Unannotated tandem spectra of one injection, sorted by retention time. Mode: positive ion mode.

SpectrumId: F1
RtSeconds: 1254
mz: [692.5891,749.8341,663.6682,821.9402,748.6674,751.7424,778.7531,606.1667,807.8333,818.7920,835.6685,762.3729,833.7179,793.5833,773.8361,816.9909,805.4249,832.6667,745.7500,757.9167,651.5833,765.9235,799.6667,626.3381,679.5833,774.7500,676.2500,831.8496]
intensity: [100.0,77.4,52.0,38.7,33.8,29.6,28.4,21.7,20.0,19.7,18.6,18.4,16.9,15.8,15.5,13.0,12.2,10.4,9.5,8.9,8.2,7.7,7.2,6.8,6.7,6.5,6.4,6.2]

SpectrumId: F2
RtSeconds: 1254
mz: [692.6010,816.7213,834.7568,676.5029,832.6549,749.5000,805.7329,734.9180,789.9171,726.5856,777.5861,780.3676,731.7505,627.3333,792.7545,693.5833,806.7928,702.5833,802.8344,679.5057,766.8333,820.9211,694.6711,817.8862,801.3352,713.1678,811.9193,804.5010]
intensity: [100.0,95.9,94.2,70.6,69.7,62.2,60.9,46.2,43.1,42.3,38.8,36.6,36.4,33.5,30.2,28.3,24.4,23.0,22.1,21.4,21.1,20.9,20.0,19.1,18.4,18.3,16.3,13.9]

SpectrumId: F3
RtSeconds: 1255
mz: [816.6145,716.4096,692.8876,832.6558,693.4305,831.3663,805.4989,807.9916,797.2507,835.0441,820.9464,635.3354,620.4167,817.8436,792.5833,835.7836,772.8333,631.9332,602.0833,703.5833,641.2500,633.5004,806.8333,834.0833,692.0592,781.7500,602.5833,628.7500]
intensity: [100.0,86.0,75.8,70.4,53.3,44.3,39.0,38.7,34.9,33.2,31.3,29.3,27.9,23.3,22.1,20.7,20.3,17.2,16.7,13.6,13.2,12.8,12.0,11.7,10.7,10.2,9.1,8.7]

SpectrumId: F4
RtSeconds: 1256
mz: [816.7977,692.5612,817.8913,764.6678,831.4641,884.0002,806.9183,807.5264,691.5000,800.7569,818.8510,805.6667,643.4170,849.9713,788.8352,887.2554,743.2275,782.5850,839.0000,832.9167,686.5839,645.8333,814.9167,755.3375,795.6932,834.5833,794.5833,735.0000]
intensity: [100.0,45.7,40.2,29.2,28.2,22.7,20.7,20.3,19.8,16.4,15.9,13.2,13.0,12.5,11.8,11.1,11.0,11.0,10.8,10.5,10.4,9.7,9.0,7.6,6.2,5.7,5.6,5.4]

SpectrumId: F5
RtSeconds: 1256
mz: [692.7147,779.3353,638.4453,790.4172,815.5848,816.7941,738.5000,689.7500,788.6683,864.8340,899.0006,863.6786,806.8624,833.9171,893.7514,716.7500,735.6667,831.6672,619.1708,695.1667,834.5659,632.5000,682.5000,820.9332,835.9167,791.9031,622.6667,784.4167]
intensity: [100.0,59.0,48.1,42.1,38.7,38.4,31.1,23.7,22.7,22.1,21.4,20.9,20.3,20.2,16.4,15.9,15.0,14.5,13.1,12.6,12.2,11.0,10.6,10.1,9.8,9.3,9.1,6.9]

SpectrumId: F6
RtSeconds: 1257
mz: [692.5771,832.6401,736.7793,831.2840,843.8340,804.7505,778.7504,815.5030,820.8275,676.2545,806.8333,817.5872,657.4171,818.8351,743.6626,808.0833,733.0833,663.2503,779.5833,733.7500,821.9191,703.1288,816.9780,693.7573,808.7500,715.6667,834.8333,673.8338]
intensity: [100.0,91.5,69.4,66.1,63.9,57.1,48.2,47.7,47.1,44.7,42.6,41.8,40.0,39.2,38.7,34.1,32.5,32.2,32.1,30.7,30.7,28.4,28.2,26.4,24.8,22.9,21.1,20.6]

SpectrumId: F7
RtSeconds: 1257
mz: [816.7204,692.4438,817.8412,834.9295,806.5833,795.9188,879.6685,822.0312,738.6672,622.3737,707.6722,735.7500,607.9479,856.8335,832.7500,820.5403,784.9272,881.6747,706.6667,846.5833,845.9167,808.7500,888.7500,729.4167,818.6667,807.0833,831.6238,878.0833]
intensity: [100.0,61.4,55.6,46.3,45.4,42.4,42.2,35.3,33.2,32.4,30.3,29.1,23.7,23.2,21.4,17.2,16.2,14.8,14.4,14.1,13.7,13.6,12.8,12.3,12.1,11.3,10.3,10.2]

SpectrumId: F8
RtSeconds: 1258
mz: [833.0825,824.7672,819.8845,626.8350,834.7500,820.5909,817.6160,749.6777,816.8096,802.9203,612.7502,733.6682,734.9167,693.4871,614.2525,849.0000,631.5000,775.0000,835.8367,715.5833,692.6038,859.9167,736.6667,750.8333,792.4167,748.0833,775.5000,643.1667]
intensity: [100.0,73.5,65.5,61.9,52.5,44.8,40.1,39.9,38.1,37.5,36.4,31.1,25.8,24.4,23.7,21.7,20.2,18.7,18.0,14.5,11.8,11.1,11.0,8.0,7.4,6.4,6.2,4.4]

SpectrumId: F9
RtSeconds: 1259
mz: [816.7118,694.5441,818.5191,692.7706,832.7586,629.7519,836.2325,802.8346,664.4172,819.8333,693.6936,689.6679,734.0000,661.8339,807.0844,807.7723,823.5835,639.2512,835.4169,691.4908,790.7563,833.7500,619.4557,658.3333,669.2509,821.9167,789.9398,795.6667]
intensity: [100.0,76.1,69.6,48.4,42.9,40.8,34.7,31.8,31.3,28.5,22.4,20.4,18.5,17.8,17.8,17.1,17.1,15.9,15.3,14.0,13.8,12.3,11.9,11.8,10.6,10.6,10.1,9.4]

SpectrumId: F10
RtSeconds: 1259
mz: [818.8167,816.7875,711.0787,806.8716,692.6044,805.2833,817.6591,808.0167,725.2520,792.5005,609.3359,802.7520,820.5815,720.6678,834.7930,832.1700,837.0034,666.5851,650.7515,796.5847,816.1736,808.6667,797.7500,748.2500,814.8333,832.9780,606.5906,632.7500]
intensity: [100.0,85.8,78.3,56.7,53.8,49.0,45.3,45.0,43.4,40.9,32.2,30.9,30.7,30.4,30.2,30.0,28.2,26.9,25.8,18.8,18.6,18.1,16.8,16.3,14.9,14.2,12.7,12.5]

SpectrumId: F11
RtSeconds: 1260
mz: [816.5443,692.6010,764.7509,806.9441,788.8193,657.5000,834.4795,751.8342,897.3333,819.7812,833.7502,835.5862,818.7500,752.5005,821.5058,817.8917,783.7500,672.2510,781.3466,811.5833,757.0044,832.8389,779.4758,654.7518,661.6667,681.5833,807.9167,792.9167]
intensity: [100.0,72.3,63.5,57.3,43.7,41.7,35.6,32.8,32.7,32.1,31.1,30.9,30.5,28.6,27.1,27.0,20.5,20.3,16.6,15.1,14.7,14.5,12.7,11.7,10.7,10.2,9.6,9.4]

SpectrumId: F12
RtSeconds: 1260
mz: [693.6845,743.3366,816.7052,692.6275,820.9310,834.8416,804.5844,807.4166,722.9610,833.4269,819.0000,767.5838,601.7506,751.0007,772.6667,860.8333,864.0867,639.5839,758.7503,882.1667,664.4167,836.8333,739.5000,802.4167,676.0000,717.5833,771.5955,821.5833]
intensity: [100.0,99.8,90.6,86.6,84.9,81.2,68.8,55.1,51.7,47.8,37.4,35.0,30.3,30.0,28.6,27.6,27.0,24.3,24.1,23.9,23.1,21.3,19.6,18.6,16.5,15.8,13.3,12.4]

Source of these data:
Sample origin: Mus musculus
Acquired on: TSQ Altis
Treatment: control diet (OpenStandard Diet)
Material: cerebrum (brain)
This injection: sample source: Cerebrum; chromatography: None (Direct infusion)
Data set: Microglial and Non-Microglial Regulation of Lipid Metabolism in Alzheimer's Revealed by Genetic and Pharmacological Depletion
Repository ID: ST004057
